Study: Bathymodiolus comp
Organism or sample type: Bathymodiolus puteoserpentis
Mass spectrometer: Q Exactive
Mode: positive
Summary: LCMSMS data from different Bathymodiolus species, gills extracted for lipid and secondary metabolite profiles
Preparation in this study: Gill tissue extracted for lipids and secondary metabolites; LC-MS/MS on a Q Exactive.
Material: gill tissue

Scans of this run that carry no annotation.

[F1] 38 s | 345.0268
80.9484:2 82.9455:2 96.9221:3 112.8960:5 140.0682:100 141.0717:4 156.0421:19 169.9858:15 184.0111:9

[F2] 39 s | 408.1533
74.0971:3 96.9222:10 98.9193:4 112.8961:5 114.8934:6 120.0033:3 135.9771:7 140.0682:100 141.0718:4 156.0421:45 157.0457:2 169.9857:5 185.9599:4 280.0919:2

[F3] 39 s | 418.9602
96.9222:11 98.9194:7 112.8960:10 114.8933:3 118.0865:9 120.0034:5 135.9771:2 140.0682:76 141.0719:5 156.0421:100 157.0459:4 169.9858:8 184.0111:5 185.9598:18 199.9850:4 240.2322:15 257.1469:4 301.2847:5

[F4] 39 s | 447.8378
74.0970:2 96.9222:6 98.9193:3 112.8960:9 114.8934:3 120.0034:5 135.9771:9 140.0681:100 141.0717:4 153.9907:3 156.0420:79 157.0458:4 158.0398:4 169.9857:8 184.0111:12 185.9597:14 199.9850:7 201.9336:3 257.1469:19 258.0940:2 331.0073:4

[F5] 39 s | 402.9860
80.9484:4 96.9221:3 112.8960:9 120.0034:2 140.0682:100 141.0718:4 156.0422:24 169.9858:11 184.0110:6 257.1469:4

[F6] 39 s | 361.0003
96.9222:8 98.9194:7 112.8960:7 114.8933:3 120.0033:7 140.0681:53 141.0718:4 156.0421:100 157.0458:3 169.9858:9 184.0112:4 185.9597:20 187.9567:2 199.9850:5

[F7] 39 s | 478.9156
74.0970:2 96.9222:4 98.9193:2 112.8960:11 114.8934:4 120.0035:5 135.9772:3 140.0681:75 141.0718:4 156.0421:100 157.0458:5 158.0400:7 169.9857:7 184.0111:7 185.9598:14 187.9572:2 199.9852:7 201.9337:2 215.9590:2 257.1469:7

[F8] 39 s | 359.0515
96.9222:21 112.8960:7 114.8934:3 120.0033:3 135.9772:3 140.0681:100 141.0719:2 153.9910:3 156.0421:12 169.9857:21 184.0112:13 185.9598:25 241.1543:4

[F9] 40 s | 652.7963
74.0971:3 104.1073:2 112.8961:7 114.8932:3 135.9771:3 140.0682:100 141.0718:6 156.0422:97 157.0456:5 158.0401:6 169.9858:2 184.0107:2 185.9600:7 199.9852:4 201.9338:2 257.1472:19 258.1501:2 280.0915:3

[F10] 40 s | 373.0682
80.9484:9 82.9454:2 96.9223:2 112.8960:4 120.0034:6 140.0681:100 141.0718:3 156.0421:9 158.0400:3 169.9857:3 184.0111:12 196.8675:4 199.9851:12 257.1471:23

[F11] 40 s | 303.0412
80.9484:6 96.9222:3 98.9194:6 112.8960:13 114.8932:4 120.0034:17 140.0682:32 141.0717:6 156.0421:100 157.0458:3 164.9206:2 169.9857:3 184.0115:3 185.9598:19 187.9571:3 241.2355:4

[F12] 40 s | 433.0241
80.9485:3 96.9222:4 112.8960:14 114.8933:2 120.0034:2 140.0682:100 141.0717:7 156.0421:46 169.9858:16 184.0111:5 185.9597:11 199.9851:7 201.9337:5 257.1471:23 258.1505:3 316.9838:4

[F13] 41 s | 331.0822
80.9484:8 96.9222:19 98.9194:6 98.9846:4 112.8960:5 135.9771:2 140.0682:100 141.0718:3 153.9909:3 156.0421:76 157.0459:5 158.0400:4 169.9857:8 184.0111:49 199.9851:6 215.9590:2 257.1470:22

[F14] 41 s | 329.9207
74.0970:3 80.9484:8 96.9222:13 98.9194:5 98.9846:12 114.8934:4 120.0033:3 135.9771:10 140.0682:83 141.0719:4 153.9909:14 156.0421:100 157.0457:2 169.9857:3 184.0111:19 199.9850:2 201.9337:2 213.9259:4 214.0060:2 257.1471:8 268.2635:7 271.0634:3

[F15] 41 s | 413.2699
74.0970:3 80.9484:4 82.9455:3 96.9222:5 98.9195:3 104.1075:6 112.8961:12 114.8935:3 120.0035:9 140.0682:100 141.0717:7 156.0421:35 169.9859:12 180.8946:3 184.0112:3 185.9597:3 199.9848:4 280.0924:2 295.1090:3 296.0664:3 301.1411:7 413.2664:11

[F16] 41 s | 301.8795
80.9485:7 96.9223:10 98.9195:3 112.8961:11 120.0034:4 140.0682:100 141.0718:6 156.0422:30 169.9858:15 184.0112:21 185.9599:34 218.9835:2 240.2322:25 241.2355:4

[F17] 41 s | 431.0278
80.9485:4 96.9222:3 112.8960:6 114.8934:2 120.0034:6 140.0682:100 141.0717:4 156.0422:18 158.0399:3 169.9859:4 184.0113:4 185.9598:3 196.8679:3 199.9853:5 257.1471:18

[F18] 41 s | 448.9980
59.0612:19 80.9484:3 96.9222:7 98.9194:3 112.8960:8 120.0035:5 140.0682:100 141.0718:5 156.0421:52 157.0457:3 158.0400:4 169.9858:6 184.0113:5 185.9598:14 199.9851:3 201.9336:4 257.1471:17 258.1508:2

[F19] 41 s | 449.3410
59.0612:21 80.9484:4 96.9222:8 98.9195:4 112.8960:11 114.8933:3 120.0034:6 135.9771:3 140.0682:100 141.0718:5 156.0421:67 157.0459:3 158.0399:5 169.9859:5 184.0111:7 185.9598:17 199.9854:4 201.9339:5 257.1471:15 331.0071:2

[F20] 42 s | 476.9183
74.0971:3 96.9222:10 98.9195:3 112.8961:11 114.8933:5 120.0035:4 135.9772:6 140.0682:85 141.0718:4 156.0422:100 157.0457:5 158.0400:4 169.9858:7 184.0111:7 185.9599:18 199.9856:2 257.1471:7

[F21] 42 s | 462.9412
74.0970:2 96.9222:6 112.8960:12 114.8933:5 135.9771:3 140.0682:100 141.0719:6 156.0421:60 157.0458:3 158.0400:3 169.9858:8 184.0112:5 185.9598:4 199.9851:7 257.1471:12

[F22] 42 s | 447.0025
74.0972:2 80.9485:4 96.9223:11 98.9195:4 112.8961:7 114.8934:5 118.0866:3 120.0034:4 135.9772:8 140.0682:100 141.0717:4 156.0422:77 157.0458:5 158.0401:5 169.9859:5 184.0113:9 185.9596:5 199.9855:4 257.1472:18 268.2633:3 331.0074:3

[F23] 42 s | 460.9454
74.0971:2 80.9485:3 96.9222:5 112.8960:12 114.8934:4 120.0034:4 135.9772:4 140.0682:100 141.0719:4 151.9512:2 156.0421:44 157.0457:2 158.0401:2 169.9858:8 184.0112:2 185.9599:3 196.8683:2 257.1473:8

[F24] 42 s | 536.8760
74.0971:2 96.9222:5 98.9194:2 104.1074:2 112.8960:14 114.8935:5 120.0033:4 135.9772:4 140.0682:90 141.0718:5 156.0421:100 157.0458:5 158.0400:5 169.9858:6 184.0114:3 185.9597:12 199.9853:5 201.9338:4 257.1471:9

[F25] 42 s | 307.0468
80.9485:14 82.9454:7 96.9222:34 112.8960:78 114.8934:18 120.0034:16 134.0188:13 135.9770:6 140.0682:100 141.0716:9 151.9513:7 156.0421:34 164.9207:7 169.9859:15 174.0387:50 175.0018:23 180.8944:25 190.0507:8 191.0402:11 214.9481:9 271.0643:15 307.0458:9

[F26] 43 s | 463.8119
74.0971:3 96.9222:9 98.9193:3 104.1074:2 112.8960:13 114.8933:7 120.0034:4 135.9773:7 140.0683:95 141.0719:6 151.9513:3 156.0422:100 157.0460:4 158.0400:4 169.9859:10 184.0110:5 185.9598:9 199.9853:7 201.9337:6 257.1471:10 280.0920:5

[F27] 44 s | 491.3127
112.8960:3 135.9772:2 140.0681:68 141.0717:2 156.0422:27 169.9858:2 184.0110:2 185.9598:3 199.9853:3 257.1471:100 258.1505:6

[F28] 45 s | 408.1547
74.0971:2 118.0866:13 120.0036:2 135.9773:3 140.0682:100 141.0719:3 156.0422:22 175.1191:5 219.0829:5 235.0572:3

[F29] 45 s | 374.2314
104.1073:4 112.8959:3 118.0865:9 120.0034:4 135.9772:2 140.0682:100 141.0717:5 156.0422:38 169.1335:11 169.9858:17 184.0112:6 185.9597:6 199.9852:11 219.0828:21 235.0568:11 257.1472:29 257.2334:4 258.1101:4 258.1500:2

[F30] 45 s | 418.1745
112.8960:3 118.0865:17 140.0682:100 141.0717:4 156.0421:35 169.9857:4 184.0111:3 185.9599:3 199.9850:4 219.0829:4 235.0569:4 240.2322:24 257.1471:24 271.0641:8 279.0956:2 301.2847:10
